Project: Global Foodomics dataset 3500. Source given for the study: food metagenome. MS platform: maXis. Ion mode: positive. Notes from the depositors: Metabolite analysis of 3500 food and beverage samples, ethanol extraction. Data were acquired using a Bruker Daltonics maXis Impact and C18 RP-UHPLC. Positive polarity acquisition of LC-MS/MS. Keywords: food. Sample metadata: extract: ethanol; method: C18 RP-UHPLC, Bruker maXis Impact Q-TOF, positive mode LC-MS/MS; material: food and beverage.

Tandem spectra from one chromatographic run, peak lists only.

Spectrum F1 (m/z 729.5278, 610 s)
         M/Z  Intensity %
-------------------------
     729.526          100
     727.971            5
     727.571            9
     727.517           10
     727.460            7
     726.540            9
     686.438            4
     685.440            8
     673.515            6
     589.517            9
     338.280            4
     337.278            5
     284.809            5
     211.094            5
     184.887            4
     184.073           44
     135.114            4

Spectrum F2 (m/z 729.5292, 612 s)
         M/Z  Intensity %
-------------------------
     729.526          100
     727.502            6
     727.404            2
     726.539            3
     685.437            5
     674.494            2
     673.507            5
     590.519            2
     563.386            3
     411.236            2
     306.279            2
     237.110            2
     209.085            2
     184.073           26

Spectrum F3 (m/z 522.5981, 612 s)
         M/Z  Intensity %
-------------------------
     522.597          100
     520.353            2
     519.351            2
     451.298            2
     338.174            2
     337.278            4
     337.168            5
     335.178            3
     270.308            2
     225.041            3
     219.136            2
     198.998            2
     185.008            2
     184.073           11
     181.083            3
     104.105            2
      97.029            2
      85.028            3

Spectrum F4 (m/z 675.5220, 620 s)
         M/Z  Intensity %
-------------------------
     675.515           40
     673.503           51
     673.372            6
     672.491           14
     615.534            3
     584.405           14
     575.496            4
     282.814            3
     255.120            3
     197.077            5
     184.073          100
     123.040            4
     109.101            3
      95.085            3

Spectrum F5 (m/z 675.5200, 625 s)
         M/Z  Intensity %
-------------------------
     675.513           85
     673.501           95
     672.495           11
     575.494           10
     479.372            6
     395.276            7
     365.113            4
     353.167            3
     339.293            5
     337.234            6
     335.220            3
     235.128            4
     185.081            5
     184.073          100
     119.086            4
      80.948            4

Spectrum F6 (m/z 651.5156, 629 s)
         M/Z  Intensity %
-------------------------
     651.516          100
     649.505           18
     649.447            7
     649.334            4
     648.477            9
     531.364            3
     365.108            3
     341.305            3
     339.290            3
     339.248            4
     319.223            3
     313.274            3
     297.272            3
     293.212            3
     237.109            4
     197.079            4
     193.083            3
     181.081            3

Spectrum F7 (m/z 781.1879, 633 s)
         M/Z  Intensity %
-------------------------
     781.188           97
     429.089            4
     374.098            5
     373.098            6
     361.028            5
     358.065            5
     357.069           14
     356.071           13
     355.069           15
     343.017            5
     341.016            6
     300.065            6
     299.061            6
     287.011            4
     285.008            4
     281.051            4
     223.064            6
     184.073          100

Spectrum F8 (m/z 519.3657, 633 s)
         M/Z  Intensity %
-------------------------
     519.366           30
     517.372          100
     517.261           18
     215.136           17
     184.072           66

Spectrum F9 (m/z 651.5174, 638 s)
         M/Z  Intensity %
-------------------------
     651.519          100
     649.500           30
     649.449           21
     649.349            6
     648.485           18
     648.426           10
     599.503            6
     560.408            7
     339.252           16
     323.188            6
     313.275            5
     277.213           11
     237.115            5
     184.071            5
     123.042            7
     121.103            5

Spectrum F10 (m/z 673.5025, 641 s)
         M/Z  Intensity %
-------------------------
     673.500          100
     671.550           12
     671.482           14
     671.335            9
     670.473           12
     669.975           22
     655.502           19
     586.419           23
     585.413           46
     544.406           10
     507.361            9
     391.246           13
     365.105           11
     339.245           11
     336.225           13
     195.098           15
     184.073           45
     123.041           10

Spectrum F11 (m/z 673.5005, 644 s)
         M/Z  Intensity %
-------------------------
     673.502          100
     671.549            4
     671.495            6
     670.454            5
     573.504            3
     546.385            5
     545.381           12
     392.249            5
     391.247           22
     337.275            4
     329.161            2
     211.093            4
     197.080            3
     195.098            4
     184.074           14
     137.055            3
     123.040            3
     109.101            3

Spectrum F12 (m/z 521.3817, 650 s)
         M/Z  Intensity %
-------------------------
     521.380          100
     519.355           18
     518.380           20
     434.337           10
     433.332           12
     412.352           19
     411.345           37
     377.268           13
     355.285           13
     349.241           16
     321.199           15
     299.221           23
     293.175           14
     271.191           15
     197.075           10
     184.072           13
     155.144           20
     127.109           10
